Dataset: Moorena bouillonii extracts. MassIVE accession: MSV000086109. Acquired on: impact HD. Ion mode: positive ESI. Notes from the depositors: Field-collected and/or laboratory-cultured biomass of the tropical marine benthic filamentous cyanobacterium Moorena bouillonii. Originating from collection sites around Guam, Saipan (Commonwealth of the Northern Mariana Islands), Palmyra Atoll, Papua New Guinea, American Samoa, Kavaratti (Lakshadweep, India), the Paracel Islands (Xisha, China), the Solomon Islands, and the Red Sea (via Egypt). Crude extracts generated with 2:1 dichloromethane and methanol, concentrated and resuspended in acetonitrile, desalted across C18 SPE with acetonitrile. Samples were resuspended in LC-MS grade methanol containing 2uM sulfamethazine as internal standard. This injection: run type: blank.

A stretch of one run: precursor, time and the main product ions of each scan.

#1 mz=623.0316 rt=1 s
-----
269.923|3.8
287.936|4.0
289.932|7.1
290.916|4.7
291.926|4.0
329.949|4.6
331.944|11.5
333.942|4.3
351.951|7.5
353.947|4.2
373.957|4.4
393.963|21.7
413.971|13.9
415.967|12.7
455.983|19.2
457.979|5.8
475.989|23.3
477.986|35.4
478.983|4.3
540.004|90.2
541.007|9.4
558.015|30.5
559.017|3.7
623.032|100.0
-----

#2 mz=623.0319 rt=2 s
-----
125.966|3.8
269.925|4.3
287.936|3.7
289.933|6.6
290.915|3.8
331.944|12.1
333.940|3.8
351.952|7.2
353.946|4.3
393.963|21.1
413.971|12.9
415.967|12.8
455.983|17.3
457.979|5.7
475.990|19.6
477.985|37.2
540.004|89.1
541.007|8.4
558.016|30.2
623.032|100.0
-----

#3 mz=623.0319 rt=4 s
-----
269.924|5.1
287.935|4.7
289.931|6.7
290.916|4.4
291.926|3.9
329.949|3.8
331.944|12.0
333.938|4.1
351.952|8.7
353.947|4.4
373.958|4.0
393.964|24.1
395.961|3.9
413.971|14.1
415.966|13.8
455.982|19.5
457.979|5.5
475.989|21.1
477.986|37.6
478.984|4.1
540.004|95.1
541.007|9.3
558.015|30.9
623.032|100.0
-----

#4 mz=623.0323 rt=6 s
-----
125.966|3.6
269.924|4.9
287.936|4.2
289.931|7.5
290.917|5.2
291.927|4.0
331.945|11.6
333.940|4.2
351.951|8.4
373.957|3.5
393.964|22.0
395.960|4.6
413.971|12.6
415.967|12.7
455.984|18.9
457.980|6.1
475.991|22.7
477.986|36.1
478.983|4.4
540.005|93.3
541.007|9.1
558.016|29.6
559.017|3.6
623.032|100.0
-----

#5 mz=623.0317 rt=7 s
-----
269.924|4.4
287.935|4.1
289.931|8.5
290.915|4.1
291.925|4.3
331.944|12.5
351.951|9.1
353.949|5.4
373.957|4.1
393.964|22.1
395.960|4.7
413.971|12.6
415.966|13.9
455.983|19.6
457.979|5.6
475.989|20.8
477.986|38.2
478.982|4.4
540.004|96.5
541.007|9.5
558.015|31.3
623.032|100.0
-----

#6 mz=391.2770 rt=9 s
-----
105.043|4.0
120.997|3.9
149.000|100.0
150.002|6.6
167.012|4.7
311.176|3.7
391.275|18.1
-----

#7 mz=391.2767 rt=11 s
-----
132.947|8.2
149.000|100.0
150.003|14.5
167.015|5.6
-----

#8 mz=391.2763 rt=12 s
-----
115.934|4.0
149.000|100.0
150.009|3.8
167.020|4.3
263.151|3.4
327.147|3.7
347.180|4.5
391.273|20.6
-----

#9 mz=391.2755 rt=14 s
-----
133.946|6.9
149.001|100.0
150.003|11.6
191.092|4.4
325.154|5.2
327.156|5.0
347.180|7.3
391.277|13.6
-----

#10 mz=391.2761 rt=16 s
-----
133.945|4.5
134.071|4.3
148.999|100.0
150.003|6.8
167.010|4.1
228.896|4.0
307.120|4.4
311.159|5.4
325.136|4.8
391.271|15.7
-----

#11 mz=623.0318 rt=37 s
-----
125.966|4.4
269.923|3.8
287.935|3.8
289.932|6.8
290.915|3.9
331.944|11.8
333.942|3.7
351.951|7.8
373.957|4.3
393.964|19.9
413.970|14.6
415.967|13.3
455.982|18.0
457.979|6.7
475.990|20.6
477.985|34.8
478.982|3.7
540.003|90.6
541.006|9.0
558.015|29.1
623.032|100.0
-----

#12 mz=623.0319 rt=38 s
-----
269.923|4.8
289.931|6.3
290.916|4.2
291.927|3.6
329.948|4.0
331.945|11.1
333.940|3.7
351.952|7.9
353.947|4.1
373.957|3.6
393.965|19.2
413.970|13.2
415.967|11.2
455.983|18.1
457.979|5.2
475.990|20.7
477.985|35.0
540.004|90.9
541.007|8.9
558.015|28.4
623.032|100.0
-----

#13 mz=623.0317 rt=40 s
-----
269.924|4.6
287.935|4.3
289.931|6.1
290.914|4.1
291.927|4.0
331.944|11.2
351.952|8.5
353.948|4.7
373.957|3.7
393.964|21.4
395.960|5.1
413.971|13.1
415.967|12.8
455.983|18.2
457.980|5.5
475.991|21.8
477.985|36.5
478.985|3.8
540.004|93.7
541.005|9.4
558.016|29.2
623.032|100.0
-----

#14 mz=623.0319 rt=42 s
-----
269.924|4.5
287.936|4.1
289.931|6.7
291.927|3.9
329.949|3.8
331.945|11.9
333.939|3.9
351.952|8.5
353.947|4.6
373.956|4.9
393.964|21.0
413.971|13.1
415.967|12.9
455.983|20.2
457.979|6.0
475.990|20.5
477.986|36.7
478.983|3.8
540.004|91.9
541.006|8.7
558.015|29.4
559.016|3.7
623.032|100.0
-----

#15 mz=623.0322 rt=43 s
-----
125.965|3.9
269.924|4.9
287.935|4.3
289.932|6.9
290.915|4.4
291.928|4.0
331.944|11.7
333.940|4.0
351.951|8.5
353.948|4.6
373.956|4.4
393.964|20.4
395.960|4.0
413.971|14.8
415.967|12.8
455.983|18.8
457.980|6.4
475.989|21.6
477.985|37.2
540.004|91.6
541.007|9.9
558.015|32.2
623.032|100.0
-----

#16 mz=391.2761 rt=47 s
-----
115.931|6.3
149.000|100.0
150.002|13.7
391.277|20.6
-----

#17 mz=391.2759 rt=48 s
-----
115.930|4.8
133.949|4.3
149.000|100.0
150.005|4.9
263.148|4.6
311.168|4.1
328.155|4.1
329.191|6.3
391.275|20.0
-----

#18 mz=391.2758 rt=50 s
-----
121.002|8.3
149.000|100.0
150.004|10.9
309.137|6.7
311.178|5.5
327.150|6.3
329.187|4.8
347.172|5.4
391.273|18.9
-----

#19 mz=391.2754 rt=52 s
-----
97.070|4.9
111.052|5.2
149.001|100.0
150.002|18.9
167.011|5.6
263.152|7.0
327.155|4.9
391.273|22.0
-----

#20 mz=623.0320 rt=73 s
-----
125.965|4.3
269.923|4.5
289.931|6.9
290.915|4.9
329.948|4.0
331.944|12.9
333.940|4.4
351.952|8.4
353.947|4.8
373.957|3.9
393.964|21.3
413.971|14.6
415.967|13.2
455.983|19.0
457.979|6.3
475.989|23.2
477.985|39.3
478.986|4.8
540.004|94.3
541.008|10.7
558.015|32.1
623.032|100.0
-----

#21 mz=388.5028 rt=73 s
-----
130.977|7.3
149.000|100.0
150.005|5.2
263.149|10.3
386.256|5.3
-----

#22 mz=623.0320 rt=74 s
-----
269.924|4.4
289.931|6.6
290.916|4.3
291.926|4.1
329.947|4.1
331.944|11.4
333.939|3.8
351.951|8.5
353.948|4.3
373.958|4.1
393.964|22.6
395.960|3.7
413.971|13.5
415.967|13.2
455.983|20.5
457.979|5.7
475.990|21.9
477.986|38.6
478.984|3.9
540.004|99.6
541.007|9.9
558.015|29.7
623.032|100.0
-----

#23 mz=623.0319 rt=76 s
-----
125.965|3.7
287.936|3.8
289.931|5.8
291.926|3.6
331.945|10.7
351.951|7.2
353.947|3.6
393.964|22.4
395.959|4.3
413.971|13.3
415.966|13.3
455.983|18.2
457.979|5.9
475.990|20.8
477.986|33.9
478.985|4.5
540.004|92.4
541.006|9.5
558.015|28.6
623.032|100.0
-----

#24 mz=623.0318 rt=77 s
-----
269.924|4.8
289.931|6.4
291.927|4.0
331.945|11.1
351.952|7.8
353.948|3.7
373.957|4.1
393.964|21.7
395.960|4.0
413.971|13.7
415.967|12.7
455.983|18.9
457.980|6.6
475.990|20.9
477.985|36.6
478.983|3.9
540.004|88.8
541.007|9.2
558.016|29.3
623.031|100.0
-----

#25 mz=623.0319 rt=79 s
-----
125.966|4.1
269.924|4.1
287.935|4.0
289.931|7.9
290.915|4.4
291.927|4.0
311.937|3.7
331.945|10.7
333.940|4.0
351.952|7.7
353.947|5.3
373.956|4.0
393.964|23.7
395.960|4.0
413.971|16.1
415.967|13.8
455.983|19.3
457.979|6.1
475.990|22.0
477.986|38.0
478.983|4.1
540.004|96.0
541.007|9.7
558.016|31.7
623.032|100.0
-----

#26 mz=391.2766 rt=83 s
-----
121.003|7.7
149.000|100.0
150.002|5.9
311.175|6.5
311.935|4.5
325.133|6.3
327.159|5.0
329.187|9.4
391.274|32.3
-----

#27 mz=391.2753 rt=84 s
-----
149.000|100.0
150.003|18.6
167.016|4.1
327.147|5.2
347.178|4.0
391.276|14.3
-----

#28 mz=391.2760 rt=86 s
-----
133.947|4.1
149.000|100.0
150.005|10.3
389.265|3.8
391.275|20.9
-----

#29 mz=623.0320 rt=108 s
-----
269.923|3.9
287.936|4.0
289.931|6.8
290.917|4.5
291.927|3.8
331.944|10.9
351.952|7.3
353.948|4.3
373.957|4.2
393.964|20.5
413.971|11.8
415.966|12.2
455.984|18.7
457.980|6.1
475.990|22.0
477.986|35.9
478.981|3.8
540.003|87.8
541.007|9.9
558.015|29.4
623.031|100.0
-----

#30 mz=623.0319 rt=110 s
-----
125.966|3.8
269.923|3.6
287.937|3.6
289.931|6.9
290.916|4.3
291.926|4.3
329.948|4.1
331.944|11.2
351.952|7.6
353.947|4.1
373.956|3.9
393.964|21.7
395.959|4.5
413.970|12.6
415.967|11.7
455.982|18.2
457.979|6.7
475.989|21.1
477.986|34.2
540.004|90.5
541.006|9.2
558.015|29.5
623.031|100.0
-----
